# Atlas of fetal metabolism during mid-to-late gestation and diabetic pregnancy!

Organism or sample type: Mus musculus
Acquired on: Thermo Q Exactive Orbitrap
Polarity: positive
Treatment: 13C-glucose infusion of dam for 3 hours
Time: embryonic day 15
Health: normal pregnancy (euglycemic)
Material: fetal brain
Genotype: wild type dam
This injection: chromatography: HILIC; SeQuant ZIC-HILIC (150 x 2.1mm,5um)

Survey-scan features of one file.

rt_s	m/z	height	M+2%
1091	424.863	6.7e4	-
1091	621.855	3.3e4	-
1091	592.827	2.9e4	-
1091	579.863	1.8e4	-
1091	990.756	1.1e4	-
1091	717.329	9.4e3	-
1091	118.121	7.3e3	-
1091	517.863	7.0e3	-
1091	678.785	6.4e3	-
1094	340.881	1.2e5	-
1094	632.845	1.0e5	-
1094	800.810	7.8e4	-
1094	464.881	6.6e4	-
1094	380.873	6.3e4	-
1094	884.792	6.2e4	-
1094	610.863	6.0e4	-
1094	694.845	5.2e4	-
1094	72.081	4.9e4	-
1094	758.818	4.0e4	-
1094	142.005	3.8e4	-
1094	842.801	3.2e4	-
1094	685.827	2.9e4	-
1094	727.818	2.8e4	-
1094	590.854	2.8e4	-
1094	643.836	2.7e4	-
1094	926.783	2.6e4	-
1094	508.845	2.5e4	-
1094	789.819	2.4e4	-
1094	906.773	2.3e4	-
1094	698.792	2.2e4	-
1094	128.992	2.2e4	-
1094	601.845	2.2e4	-
1094	614.810	1.9e4	-
1094	937.774	1.8e4	-
1094	128.968	1.8e4	-
1094	530.829	1.7e4	-
1094	895.783	1.7e4	-
1094	831.810	1.7e4	-
1094	128.936	1.6e4	-
1094	979.765	1.6e4	-
1094	915.793	1.1e4	-
1094	780.799	1.1e4	-
1094	782.774	1.0e4	-
1094	791.790	8.7e3	-
1094	537.873	8.6e3	-
1094	118.006	8.3e3	-
1094	168.969	8.3e3	-
1094	581.835	8.3e3	-
1094	633.346	8.3e3	-
1094	528.853	7.9e3	-
1094	928.755	7.5e3	-
1094	707.808	7.4e3	-
1094	804.754	7.2e3	-
1094	623.827	6.7e3	-
1094	658.772	6.4e3	-
1094	220.177	4.4e3	-
1098	380.899	1.5e5	-
1098	526.882	1.4e5	-
1098	716.827	1.0e5	-
1098	402.881	9.5e4	-
1098	358.917	9.3e4	-
1098	548.863	8.7e4	-
1098	486.863	8.4e4	-
1098	570.845	6.0e4	-
1098	446.845	5.5e4	-
1098	654.827	5.5e4	-
1098	252.927	5.4e4	-
1098	212.935	5.0e4	-
1098	674.836	4.4e4	-
1098	663.845	3.6e4	-
1098	705.836	3.6e4	-
1098	968.774	3.6e4	-
1098	676.809	3.6e4	-
1098	738.809	3.5e4	-
1098	778.828	3.4e4	-
1098	442.899	3.3e4	-
1098	822.792	3.0e4	-
1098	747.828	2.9e4	-
1098	811.800	2.6e4	-
1098	769.809	2.4e4	-
1098	105.042	2.4e4	-
1098	552.809	2.3e4	-
1098	853.792	2.2e4	-
1098	486.837	1.8e4	-
1098	873.801	1.7e4	-
1098	212.033	1.6e4	-
1098	862.811	1.6e4	-
1098	946.794	1.5e4	-
1098	358.892	1.5e4	-
1098	559.854	1.4e4	-
1098	257.099	1.4e4	-
1098	696.818	1.3e4	-
1098	128.949	1.2e4	-
1098	760.791	1.1e4	-
1098	636.791	1.1e4	-
1098	675.338	1.1e4	-
1098	612.836	1.1e4	-
1098	948.763	1.1e4	-
1098	128.958	9.7e3	-
1098	801.311	9.4e3	-
1098	706.338	8.6e3	-
1098	664.347	8.3e3	-
1098	885.293	7.9e3	-
1098	720.773	6.5e3	-
1098	844.772	6.3e3	-
1098	539.845	5.6e3	-
1098	592.800	5.5e3	-
1098	447.345	5.2e3	-
1101	106.972	1.8e5	-
1101	274.935	1.5e5	-
1101	140.971	5.6e4	-
1101	235.080	3.3e4	-
1101	208.938	2.6e4	-
1101	228.950	2.0e4	-
1101	216.066	1.9e4	-
1101	184.961	1.9e4	-
1101	713.823	1.5e4	-
1101	147.998	1.4e4	-
1101	808.796	1.3e4	-
1101	143.984	1.3e4	-
1101	892.778	9.7e3	-
1101	735.804	9.6e3	-
1101	165.012	7.4e3	-
1101	392.286	5.6e3	-
1105	682.823	1.9e4	-
1105	900.766	1.7e4	-
1105	724.814	1.6e4	-
1105	640.832	1.5e4	-
1105	766.804	1.5e4	-
1105	671.831	1.3e4	-
1105	850.788	1.3e4	-
1105	128.948	1.2e4	-
1105	693.813	1.2e4	-
1105	629.841	9.9e3	-
1105	651.822	9.8e3	-
1105	755.813	9.6e3	-
1105	129.066	5.6e3	-
1108	542.855	4.5e4	-
1108	356.855	3.5e4	-
1108	564.837	3.2e4	-
1108	732.801	3.1e4	-
1108	648.819	2.9e4	-
1108	418.855	2.4e4	-
1108	816.783	2.2e4	-
1108	396.847	2.0e4	-
1108	502.837	2.0e4	-
1108	480.855	1.8e4	-
1108	626.837	1.6e4	-
1108	462.819	1.5e4	-
1112	250.891	1.5e5	-
1112	312.891	8.8e4	-
1112	334.873	6.9e4	-
1112	290.883	6.7e4	-
1112	396.873	5.1e4	-
1112	290.909	3.1e4	-
1112	228.909	3.0e4	-
1112	186.918	2.4e4	-
1112	374.891	2.2e4	-
1112	84.912	1.8e4	-
1112	224.912	1.5e4	-
1112	268.901	1.4e4	-
1112	458.873	1.3e4	-
1115	266.865	1.3e5	-
1115	328.865	6.6e4	-
1115	350.847	4.8e4	-
1115	306.857	4.4e4	-
1115	412.847	3.6e4	-
1115	390.865	1.8e4	-
1115	272.032	1.6e4	-
1115	222.917	1.1e4	-
1115	86.909	8.7e3	-
1119	202.891	4.5e4	-
1119	306.883	4.1e4	-
1119	590.777	4.1e4	-
1119	322.831	3.7e4	-
1119	244.883	3.6e4	-
1119	366.821	3.5e4	-
1119	428.821	3.5e4	-
1119	628.733	3.0e4	-
1119	612.759	2.7e4	-
1119	156.945	2.1e4	-
1119	490.821	1.5e4	-
1119	528.777	1.5e4	-
1119	404.777	1.3e4	-
1119	228.006	9.0e3	-
1119	136.946	8.3e3	-
1119	178.902	8.1e3	-
1122	282.839	1.4e5	-
1122	122.945	1.3e5	-
1122	344.839	6.7e4	-
1122	606.751	4.9e4	-
1122	444.795	4.3e4	-
1122	382.795	3.7e4	-
1122	284.837	2.7e4	-
1122	406.839	2.4e4	-
1122	506.795	2.4e4	-
1122	544.751	2.3e4	-
1122	162.905	1.6e4	-
1122	160.893	1.4e4	-
1122	384.792	1.4e4	-
1122	446.793	1.3e4	-
1122	690.732	1.2e4	-
1122	160.907	1.0e4	-
1122	482.751	8.8e3	-
1122	508.793	7.2e3	-
1125	80.954	4.1e4	-
1125	644.707	3.6e4	-
1125	744.662	2.5e4	-
1125	346.837	1.7e4	-
1125	646.705	1.5e4	-
1125	806.662	1.4e4	-
1125	746.661	1.3e4	-
1125	683.693	1.2e4	-
1125	626.724	1.0e4	-
1125	653.693	8.7e3	-
1129	218.865	8.8e4	-
1129	176.938	5.8e4	-
1129	560.725	3.3e4	41
1129	160.955	3.0e4	-
1129	524.767	2.3e4	-
1129	222.901	2.1e4	-
1129	160.923	2.1e4	-
1129	160.908	1.9e4	-
1129	844.618	1.8e4	-
1129	424.811	1.8e4	-
1129	273.073	1.7e4	-
1129	706.706	1.7e4	-
1129	608.749	1.6e4	-
1129	692.680	1.6e4	-
1129	724.679	1.5e4	-
1129	250.156	1.4e4	-
1129	178.937	1.3e4	-
1129	782.617	1.2e4	-
1129	124.944	1.1e4	-
1129	138.962	1.1e4	-
1129	81.988	1.1e4	-
1129	734.670	1.0e4	-
1129	682.661	9.8e3	-
1129	684.692	9.6e3	-
1129	582.706	9.2e3	-
1129	733.671	9.1e3	-
1129	708.705	8.8e3	-
1129	340.803	8.3e3	-
1129	634.715	8.0e3	-
1129	351.130	7.9e3	-
1129	591.724	7.9e3	-
1129	882.572	7.6e3	-
1129	602.714	7.5e3	-
1129	240.886	7.1e3	-
1132	360.813	1.6e5	-
1132	322.857	1.5e5	-
1132	476.743	1.1e5	-
1132	622.725	9.8e4	-
1132	243.980	8.9e4	-
1132	460.769	8.4e4	-
1132	316.784	7.8e4	-
1132	300.811	7.8e4	-
1132	422.813	7.1e4	-
1132	277.094	7.1e4	-
1132	522.769	6.3e4	-
1132	262.855	6.1e4	-
1132	176.867	5.7e4	-
1132	398.769	5.5e4	-
1132	240.873	5.4e4	-
1132	176.935	4.8e4	-
1132	176.851	4.8e4	-
1132	94.954	4.7e4	-
1132	478.741	4.6e4	-
1132	362.810	4.3e4	-
1132	176.901	3.9e4	-
1132	354.779	3.9e4	-
1132	540.741	3.8e4	-
1132	176.883	3.5e4	-
1132	324.855	3.4e4	-
1132	760.636	3.2e4	67
1132	94.941	2.7e4	-
1132	462.766	2.7e4	-
1132	860.593	2.4e4	63
1132	822.637	2.3e4	-
1132	94.927	2.2e4	-
1132	280.827	2.2e4	-
1132	416.741	2.1e4	-
1132	176.865	2.0e4	-
1132	400.767	1.9e4	-
1132	578.696	1.6e4	-
1132	824.636	1.5e4	-
1132	176.907	1.5e4	-
1132	798.591	1.4e4	-
1132	420.751	1.3e4	-
1132	842.613	1.3e4	-
1132	356.777	1.2e4	-
1132	498.724	1.2e4	-
1132	89.069	1.2e4	-
1132	178.865	1.1e4	-
1132	436.724	1.1e4	-
1132	174.896	1.1e4	-
1132	946.571	1.0e4	-
1132	752.647	1.0e4	-
1132	143.926	9.8e3	-
1132	618.689	9.5e3	-
1132	792.635	9.4e3	-
1132	228.885	9.3e3	-
1132	764.634	9.2e3	-
1132	611.701	9.2e3	-
1132	900.544	9.0e3	-
1132	652.692	8.8e3	-
1132	279.092	8.8e3	-
1132	922.592	8.5e3	-
1132	803.625	8.1e3	-
1132	133.979	7.2e3	-
1132	592.723	6.9e3	-
1132	569.710	6.5e3	-
1136	438.787	1.5e5	-
1136	288.006	1.1e5	17
1136	180.871	1.1e5	-
1136	234.839	1.0e5	-
1136	79.990	9.3e4	-
1136	638.699	8.8e4	58
1136	538.743	8.0e4	-
1136	440.785	5.6e4	-
1136	660.680	5.6e4	46
1136	176.813	5.6e4	-
1136	176.869	5.3e4	-
1136	414.743	4.7e4	-
1136	176.849	4.6e4	-
1136	172.919	4.5e4	-
1136	676.654	4.0e4	-
1136	178.879	3.9e4	-
1136	738.654	3.7e4	-
1136	624.723	3.7e4	-
1136	576.698	3.3e4	-
1136	194.876	3.0e4	-
1136	370.753	2.9e4	-
1136	722.680	2.8e4	-
1136	254.864	2.6e4	-
1136	160.847	2.5e4	-
1136	740.653	2.5e4	62
1136	153.957	2.4e4	-
1136	98.926	2.2e4	-
1136	160.879	2.1e4	-
1136	678.653	2.1e4	-
1136	421.172	2.1e4	-
1136	157.979	2.0e4	-
1136	642.700	1.9e4	-
1136	216.909	1.8e4	-
1136	160.957	1.7e4	-
1136	164.897	1.7e4	-
1136	876.566	1.6e4	-
1136	778.608	1.6e4	-
1136	840.609	1.5e4	-
1136	260.898	1.5e4	-
1136	198.898	1.5e4	-
1136	176.843	1.5e4	-
1136	944.576	1.4e4	-
1136	598.680	1.4e4	-
1136	178.810	1.3e4	-
1136	960.548	1.3e4	-
1136	380.783	1.2e4	-
1136	610.702	1.2e4	-
1136	318.782	1.2e4	-
1136	372.751	1.1e4	-
1136	878.564	1.1e4	-
1136	138.876	1.1e4	-
1136	700.666	1.1e4	71
1136	112.931	1.0e4	-
1136	154.918	1.0e4	-
1136	962.546	1.0e4	-
1136	668.666	9.9e3	-
1136	351.098	9.4e3	-
1136	350.006	9.4e3	-
1136	710.657	9.4e3	-
1136	719.644	9.3e3	-
1136	256.862	8.7e3	-
1136	793.634	8.4e3	-
1136	680.652	8.3e3	-
1136	810.613	8.3e3	-
1136	599.711	8.0e3	-
1136	853.603	7.9e3	-
1136	174.917	7.4e3	-
1136	200.921	7.4e3	-
1136	834.626	7.3e3	-
1136	898.547	6.9e3	-
1139	198.922	5.9e4	-
1139	232.040	4.4e4	-
1139	137.980	3.5e4	-
1139	94.920	3.2e4	-
1139	94.941	2.8e4	-
1139	152.920	2.7e4	-
1139	776.610	1.9e4	-
1139	838.611	1.9e4	-
1139	245.978	1.5e4	-
1139	691.680	1.4e4	-
1139	669.667	1.4e4	-
1139	800.589	1.2e4	-
1139	791.636	1.1e4	-
1139	159.958	1.0e4	-
1139	250.009	9.7e3	-
1139	342.827	9.6e3	-
1139	698.635	9.5e3	-
1139	600.710	9.2e3	-
